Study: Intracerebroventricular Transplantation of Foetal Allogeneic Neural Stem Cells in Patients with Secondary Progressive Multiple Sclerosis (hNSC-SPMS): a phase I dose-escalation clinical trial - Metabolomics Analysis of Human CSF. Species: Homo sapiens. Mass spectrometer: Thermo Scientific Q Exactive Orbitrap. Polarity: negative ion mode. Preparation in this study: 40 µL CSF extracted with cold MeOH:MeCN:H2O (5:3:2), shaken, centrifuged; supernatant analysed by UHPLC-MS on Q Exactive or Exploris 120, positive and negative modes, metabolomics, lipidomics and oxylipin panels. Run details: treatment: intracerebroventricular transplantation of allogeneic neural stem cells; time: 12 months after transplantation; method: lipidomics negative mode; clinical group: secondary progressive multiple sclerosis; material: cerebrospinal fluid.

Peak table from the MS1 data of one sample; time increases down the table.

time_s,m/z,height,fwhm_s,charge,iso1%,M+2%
74,184.1081,1.4e4,11,-,-,-
74,191.1281,1.4e4,6,-,-,-
74,400.9450,1.3e4,3,-,-,-
74,135.0440,1.0e4,16,-,-,-
74,281.1872,1.5e4,7,-,-,-
74,159.0323,1.0e4,7,-,-,-
74,398.9821,9.9e3,3,-,-,-
74,179.0703,9.7e3,2,-,-,-
75,149.0709,7.8e4,6,-,-,-
75,148.0757,4.3e4,7,-,-,-
75,498.0928,1.2e4,7,-,-,-
75,204.9400,1.0e4,5,-,-,-
75,233.1046,1.0e4,4,-,-,-
75,237.9920,1.9e4,8,-,-,-
75,194.9814,1.1e4,5,-,-,-
75,299.1608,1.0e4,3,-,-,-
76,279.1718,1.7e4,9,-,-,-
76,296.1611,1.2e4,4,-,-,-
76,157.0346,5.0e4,6,-,-,-
76,209.0668,1.9e4,4,-,-,-
76,241.1195,1.7e4,2,-,-,-
76,182.1175,1.6e4,9,-,-,-
76,179.1179,1.5e4,4,-,-,-
76,228.1137,1.4e4,2,-,-,-
76,271.9409,1.4e4,4,-,-,-
76,195.1382,1.3e4,12,-,-,-
76,177.9674,1.2e4,11,-,-,-
76,251.1506,1.2e4,5,-,-,-
76,334.9769,1.2e4,7,-,-,-
76,218.1289,1.0e4,2,-,-,-
76,139.0752,1.0e4,3,-,-,-
76,198.0591,8.5e3,4,-,-,-
77,181.0975,8.2e4,126,-,-,-
77,161.0711,3.2e4,57,-,-,-
77,201.0613,2.9e4,7,-,-,-
77,185.1176,2.9e4,58,-,-,-
77,226.1441,2.6e4,26,-,-,-
77,209.0929,2.5e4,62,-,-,-
77,273.1360,2.2e4,6,-,-,-
77,282.9946,2.0e4,7,-,-,-
77,292.1670,1.8e4,5,-,-,-
77,264.9516,1.5e4,2,-,-,-
77,281.2492,1.4e4,5,-,-,-
77,184.1167,1.4e4,7,-,-,-
77,176.9799,1.3e4,5,-,-,-
77,136.0392,8.7e3,6,-,-,-
77,129.0544,8.5e3,3,-,-,-
77,137.0708,1.1e5,8,-,-,-
77,223.1073,2.7e4,11,-,-,-
77,133.0395,2.2e4,6,-,-,-
77,274.1565,2.2e4,5,-,-,-
77,126.9037,1.3e4,8,-,-,-
77,344.0387,3.6e4,20,-,-,-
77,308.1980,1.5e4,9,-,-,-
77,194.0815,1.4e4,7,-,-,-
77,158.0712,1.2e4,3,-,-,-
77,154.0610,1.0e4,13,-,-,-
78,148.0757,4.5e4,3,-,-,-
78,310.1775,1.5e4,9,-,-,-
78,268.1665,1.5e4,4,-,-,-
78,145.0507,9.1e3,6,-,-,-
78,170.0715,7.7e3,4,-,-,-
78,157.0346,4.0e4,3,-,-,-
78,219.0074,2.6e4,17,-,-,-
78,164.0899,1.1e4,8,-,-,-
78,146.9648,5.7e4,14,-,-,-
78,158.9381,4.1e4,84,-,-,-
78,255.1961,2.7e4,25,-,-,-
78,183.0766,2.2e4,31,-,-,-
78,140.0817,2.2e4,6,-,-,-
78,172.1414,1.1e4,2,-,-,-
78,138.0911,7.6e3,2,-,-,-
79,238.6778,7.0e4,4,-,-,-
79,199.1333,3.3e4,60,-,-,-
79,257.1509,1.9e4,11,-,-,-
79,210.1128,1.8e4,12,-,-,-
79,146.0811,1.7e4,5,-,-,-
79,174.9537,1.4e4,3,-,-,-
79,224.6762,2.8e4,5,-,-,-
79,240.4474,2.1e4,3,-,-,-
79,206.9057,1.7e4,7,-,-,-
79,447.0341,1.2e4,6,-,-,-
79,129.0445,7.4e3,3,-,-,-
80,158.9744,1.1e5,21,-,-,-
80,239.1638,2.3e4,8,-,-,-
80,255.1717,2.2e4,12,-,-,-
80,447.0819,1.9e4,4,-,-,-
80,425.0395,1.7e4,2,-,-,-
80,179.0557,1.2e4,13,-,-,-
80,131.0351,1.1e4,7,-,-,-
80,132.9752,8.1e3,3,-,-,-
80,287.1517,2.3e4,5,-,-,-
80,284.1698,1.6e4,3,-,-,-
80,126.9036,1.3e4,3,-,-,-
80,200.1282,1.2e4,11,-,-,-
80,130.0860,1.1e4,5,-,-,-
81,176.0822,6.8e4,25,-,-,-
81,447.1341,5.5e4,5,-,-,-
81,248.0794,4.4e4,21,-,-,-
81,238.9576,2.0e4,6,-,-,-
81,189.1239,1.6e4,11,-,-,-
81,422.8505,1.3e4,5,-,-,-
81,150.0661,8.6e4,3,-,-,-
81,140.0705,7.7e4,3,-,-,-
81,159.0139,3.5e4,60,-,-,-
81,594.1231,2.8e4,6,-,-,-
81,211.1332,2.7e4,15,-,-,-
81,228.2049,2.3e4,18,-,-,-
81,360.0166,1.9e4,18,-,-,-
81,195.0773,1.5e4,14,-,-,-
81,134.0599,1.3e4,11,-,-,-
81,130.0649,9.2e3,2,-,-,-
81,436.2058,3.1e4,12,-,-,-
81,171.0191,1.4e4,18,-,-,-
81,201.1030,1.4e4,6,-,-,-
82,223.1330,5.1e4,5,-,-,-
82,157.0346,4.9e4,3,-,-,-
82,255.0546,3.4e4,3,-,-,-
82,595.1212,2.0e4,7,-,-,-
82,297.2439,1.8e4,12,-,-,-
82,146.0235,1.0e4,9,-,-,-
82,139.0752,1.0e4,4,-,-,-
82,228.1236,3.3e4,22,-,-,-
82,260.1409,3.1e4,6,-,-,-
82,192.1019,1.7e4,14,-,-,-
82,178.0612,1.2e4,6,-,-,-
82,142.0497,9.5e3,5,-,-,-
83,319.0336,1.2e5,7,-,-,-
83,157.1224,7.1e4,6,-,-,-
83,207.1134,6.4e4,67,-,-,-
83,210.1243,4.2e4,80,-,-,-
83,231.1241,1.6e4,6,-,-,-
83,172.1414,1.5e4,5,-,-,-
83,227.1653,2.6e4,10,-,-,-
83,377.9852,2.5e4,16,-,-,-
83,399.0400,2.5e4,6,-,-,-
83,253.1550,2.1e4,4,-,-,-
83,252.1346,2.0e4,5,-,-,-
83,212.1402,1.5e4,3,-,-,-
83,178.0867,1.4e4,9,-,-,-
83,183.1379,9.1e3,3,-,-,-
84,226.9868,7.6e4,6,-,-,-
84,377.0580,6.7e4,5,-,-,-
84,224.6717,3.8e4,4,-,-,-
84,215.0092,2.8e4,29,-,-,-
84,279.1717,2.7e4,4,-,-,-
84,185.0924,2.7e4,28,-,-,-
84,229.1096,2.6e4,5,-,-,-
84,335.9751,2.2e4,23,-,-,-
84,447.0816,2.1e4,3,-,-,-
84,218.9986,1.6e4,16,-,-,-
84,149.0598,1.6e4,11,-,-,-
84,170.0926,1.2e4,6,-,-,-
84,145.0971,1.2e4,18,-,-,-
84,134.0712,1.1e4,4,-,-,-
84,179.0700,1.1e4,4,-,-,-
84,154.1056,1.1e4,5,-,-,-
84,126.9999,9.3e3,8,-,-,-
84,343.0372,1.1e5,79,-,-,-
84,140.0705,8.4e4,7,-,-,-
84,222.9330,5.6e4,7,-,-,-
84,166.0394,4.5e4,5,-,-,-
84,177.9674,1.9e4,4,-,-,-
84,251.1399,1.9e4,3,-,-,-
84,142.0862,1.5e4,7,-,-,-
84,146.0812,1.3e4,3,-,-,-
84,165.0852,1.2e4,4,-,-,-
84,143.0813,1.1e4,12,-,-,-
84,223.3788,1.2e5,2,-,-,-
84,146.9648,6.5e4,6,-,-,-
84,317.9767,1.8e4,2,-,-,-
84,160.0970,1.4e4,5,-,-,-
85,200.1282,1.8e4,3,-,-,-
85,399.0274,1.6e4,4,-,-,-
85,171.0768,1.0e4,3,-,-,-
85,174.9537,1.4e4,2,-,-,-
86,280.1668,2.2e4,59,-,-,-
86,231.1343,2.1e4,4,-,-,-
86,671.1003,1.4e4,3,-,-,-
86,162.0911,8.3e3,6,-,-,-
86,194.1176,1.9e4,14,-,-,-
86,381.0712,1.1e5,5,1,31,-
86,301.0847,7.2e4,6,-,-,-
86,300.0440,3.8e4,9,-,-,-
86,226.1438,2.9e4,4,-,-,-
86,267.1715,2.8e4,2,-,-,-
86,187.0868,2.4e4,16,-,-,-
87,158.9744,1.2e5,6,-,-,-
87,209.0303,1.1e5,6,-,-,-
87,153.1022,8.0e4,67,-,-,-
87,161.0446,7.1e4,9,-,-,-
87,203.0289,6.5e4,87,-,-,-
87,191.9831,5.6e4,96,-,-,-
87,459.2028,4.2e4,4,-,-,-
87,143.0702,2.8e4,65,-,-,-
87,375.0419,2.7e4,2,-,-,-
87,416.0192,2.7e4,2,-,-,-
87,150.0662,9.8e4,10,-,-,-
87,211.1447,4.8e4,42,-,-,-
87,192.9805,3.6e4,10,-,-,-
87,430.6868,3.4e4,7,-,-,-
87,168.0186,3.4e4,6,-,-,-
87,275.1513,3.0e4,12,-,-,-
87,194.9050,2.5e4,42,-,-,-
87,156.1020,1.9e4,7,-,-,-
87,145.0759,1.9e4,10,-,-,-
88,261.0418,1.2e5,5,-,-,-
88,238.6716,1.1e5,5,-,-,-
88,283.0855,1.0e5,8,-,-,-
88,236.9919,9.6e4,94,-,-,-
88,221.0484,9.3e4,7,-,-,-
88,151.0052,8.2e4,17,-,-,-
88,167.0816,6.8e4,70,-,-,-
88,225.3768,6.7e4,4,-,-,-
88,221.1291,6.2e4,118,-,-,-
88,395.2439,4.6e4,6,-,-,-
88,403.0529,4.2e4,5,-,-,-
88,422.8510,2.9e4,5,-,-,-
88,214.1443,2.7e4,11,-,-,-
88,190.9852,2.3e4,17,-,-,-
88,169.0161,2.1e4,3,-,-,-
88,183.1021,1.9e4,11,-,-,-
88,335.5711,1.1e5,7,-,-,-
88,242.0384,6.6e4,12,-,-,-
88,220.9954,3.7e4,83,-,-,-
88,157.0609,1.9e4,4,-,-,-
89,206.9961,8.0e4,7,-,-,-
89,192.9804,5.6e4,1,-,-,-
89,202.9870,4.6e4,74,-,-,-
89,222.3182,4.4e4,6,-,-,-
89,204.0259,4.3e4,41,-,-,-
89,355.0005,3.8e4,8,-,-,-
89,143.1067,2.7e4,103,-,-,-
89,376.9877,2.7e4,26,-,-,-
89,158.0813,2.7e4,3,-,-,-
89,142.0191,1.6e4,16,-,-,-
89,243.0354,5.7e4,9,-,-,-
89,141.0520,1.6e4,5,-,-,-
89,148.0756,6.0e4,13,-,-,-
89,223.6766,5.0e4,4,-,-,-
89,205.0974,4.5e4,9,-,-,-
89,284.1618,3.6e4,42,-,-,-
89,159.0666,1.8e4,6,-,-,-
90,213.1492,4.4e4,47,-,-,-
90,168.0018,1.7e4,29,-,-,-
90,126.0547,1.2e4,17,-,-,-
90,148.0505,2.5e4,17,-,-,-
90,154.0498,1.7e4,28,-,-,-
90,133.0395,1.5e4,30,-,-,-
90,140.0705,7.2e4,3,-,-,-
90,355.9984,6.3e4,7,-,-,-
90,180.1132,2.0e4,11,-,-,-
90,198.1238,2.0e4,7,-,-,-
90,167.1179,1.1e4,4,-,-,-
91,208.1084,3.1e4,33,-,-,-
91,360.0169,1.6e4,27,-,-,-
91,255.1962,2.7e4,27,-,-,-
91,166.9927,1.8e4,43,-,-,-
91,135.0439,1.1e4,8,-,-,-
92,344.0388,3.5e4,30,-,-,-
92,210.1127,2.9e4,4,-,-,-
92,374.9922,2.2e4,13,-,-,-
92,132.0442,2.1e4,28,-,-,-
92,194.1176,1.9e4,4,-,-,-
92,206.1291,1.9e4,3,-,-,-
92,160.0970,1.8e4,8,-,-,-
92,356.9969,1.6e4,3,-,-,-
92,184.1336,1.2e4,6,-,-,-
92,163.0867,7.6e4,48,-,-,-
92,225.3775,5.4e4,4,-,-,-
92,165.0659,4.3e4,41,-,-,-
92,223.6811,4.1e4,3,-,-,-
92,255.1349,3.9e4,99,-,-,-
92,172.0970,3.4e4,35,-,-,-
92,217.1086,3.4e4,5,-,-,-
92,212.1035,2.9e4,27,-,-,-
92,275.1514,2.4e4,19,-,-,-
92,191.0931,2.2e4,7,-,-,-
92,199.1083,2.0e4,3,-,-,-
92,219.1247,1.9e4,20,-,-,-
92,189.1239,1.4e4,8,-,-,-
93,429.3008,3.4e4,4,-,-,-
93,196.0973,2.1e4,15,-,-,-
93,378.9839,1.8e4,25,-,-,-
93,127.0500,1.6e4,15,-,-,-
93,156.0558,1.4e4,3,-,-,-
93,134.0599,1.2e4,9,-,-,-
93,150.0662,8.0e4,60,-,-,-
93,261.1356,2.3e4,12,-,-,-
93,219.0071,2.2e4,37,-,-,-
93,284.0304,1.8e4,25,-,-,-
93,218.9987,1.6e4,23,-,-,-
93,200.0821,1.5e4,4,-,-,-
93,195.0771,1.4e4,7,-,-,-
93,247.1198,1.3e4,3,-,-,-
93,173.0922,1.3e4,6,-,-,-
93,285.0268,1.3e4,9,-,-,-
93,144.0555,1.3e4,12,-,-,-
93,143.0814,1.2e4,2,-,-,-
93,169.0860,9.4e3,2,-,-,-
93,146.0812,8.2e3,2,-,-,-
93,211.1333,3.4e4,14,-,-,-
93,264.1716,1.8e4,12,-,-,-
93,524.1361,1.3e4,3,-,-,-
93,243.1352,1.2e4,8,-,-,-
93,142.0497,1.2e4,9,-,-,-
93,334.9772,1.2e4,2,-,-,-
93,447.0341,1.0e4,5,-,-,-
94,246.1249,2.3e4,13,-,-,-
94,228.9658,1.3e4,8,-,-,-
94,289.1667,1.1e4,2,-,-,-
94,191.1281,1.0e4,5,-,-,-
94,146.0236,9.7e3,5,-,-,-
94,292.1671,9.3e3,4,-,-,-
94,161.0446,6.7e4,48,-,-,-
94,335.9752,2.3e4,25,-,-,-
94,260.1407,2.2e4,27,-,-,-
94,160.9345,1.5e4,8,-,-,-
94,129.0545,1.3e4,4,-,-,-
94,184.1082,1.2e4,2,-,-,-
94,425.0401,1.1e4,3,-,-,-
94,186.1574,1.1e4,3,-,-,-
94,179.1012,9.4e3,5,-,-,-
95,239.4445,5.6e4,9,-,-,-
95,247.1445,1.1e4,4,-,-,-
95,174.0011,1.5e4,28,-,-,-
95,187.1080,1.1e4,8,-,-,-
95,169.0608,1.0e4,6,-,-,-
95,128.0340,8.0e3,3,-,-,-
96,223.3783,5.0e4,3,-,-,-
96,201.0613,2.9e4,36,-,-,-
96,168.0657,1.9e4,34,-,-,-
96,164.8945,1.2e4,11,-,-,-
96,351.0345,1.1e4,6,-,-,-
96,287.9944,9.4e3,4,-,-,-
96,208.0970,9.1e3,4,-,-,-
96,316.9791,1.3e4,9,-,-,-
96,174.9537,1.3e4,8,-,-,-
96,257.1755,1.3e4,5,-,-,-
96,299.1500,1.2e4,4,-,-,-
96,209.1541,1.0e4,4,-,-,-
96,185.1286,9.1e3,3,-,-,-
96,317.0037,8.3e3,2,-,-,-
96,226.0066,6.6e4,7,-,-,-
96,244.1554,1.2e4,6,-,-,-
97,374.0624,3.1e4,3,-,-,-
97,189.0065,1.5e4,14,-,-,-
97,143.9903,1.1e4,8,-,-,-
97,218.0933,1.2e4,11,-,-,-
97,167.1180,9.6e3,7,-,-,-
97,466.1111,7.7e3,3,-,-,-
98,427.0501,1.1e4,5,-,-,-
98,170.0926,1.1e4,4,-,-,-
98,225.1494,1.0e4,6,-,-,-
98,524.1119,1.0e4,2,-,-,-
98,276.1715,9.9e3,9,-,-,-
98,185.0815,8.9e3,3,-,-,-
98,222.6842,3.7e4,8,-,-,-
98,214.1084,1.4e4,4,-,-,-
98,194.9812,1.2e4,6,-,-,-
98,278.1880,1.2e4,4,-,-,-
98,176.9801,1.1e4,3,-,-,-
98,307.1916,9.6e4,5,1,23,-
98,267.1716,2.1e4,39,-,-,-
98,277.1668,1.0e4,9,-,-,-
99,178.0613,1.1e4,5,-,-,-
99,189.9788,1.0e4,4,-,-,-
99,184.1084,8.6e3,3,-,-,-
99,226.1560,8.5e3,3,-,-,-
99,267.1354,1.5e4,26,-,-,-
99,311.0629,1.2e4,7,-,-,-
99,217.0982,1.1e4,5,-,-,-
99,375.1813,1.0e4,7,-,-,-
100,231.1346,2.1e4,41,-,-,-
100,178.0866,1.4e4,6,-,-,-
100,345.0688,1.3e4,3,-,-,-
100,184.0094,1.2e4,10,-,-,-
100,200.7264,1.1e4,4,-,-,-
100,298.5389,8.9e3,4,-,-,-
100,312.4973,2.7e4,3,-,-,-
100,296.5101,2.5e4,3,-,-,-
100,203.0931,1.9e4,35,-,-,-
100,273.1359,1.6e4,11,-,-,-
100,189.0774,1.3e4,13,-,-,-
100,152.9670,1.3e4,11,-,-,-
100,264.9834,1.2e4,3,-,-,-
100,298.1770,9.4e3,4,-,-,-
100,175.1331,8.8e3,3,-,-,-
101,317.0715,1.0e5,5,-,-,-
101,316.0571,8.0e4,6,-,-,-
101,301.0407,7.9e4,4,-,-,-
101,317.0545,6.1e4,7,-,-,-
101,313.6569,5.0e4,4,-,-,-
101,297.5815,4.4e4,4,-,-,-
101,429.0192,2.1e4,6,-,-,-
101,278.1511,1.6e4,9,-,-,-
101,281.0158,1.4e4,5,-,-,-
101,282.1825,1.3e4,18,-,-,-
101,179.0929,1.3e4,15,-,-,-
101,264.1821,1.2e4,6,-,-,-
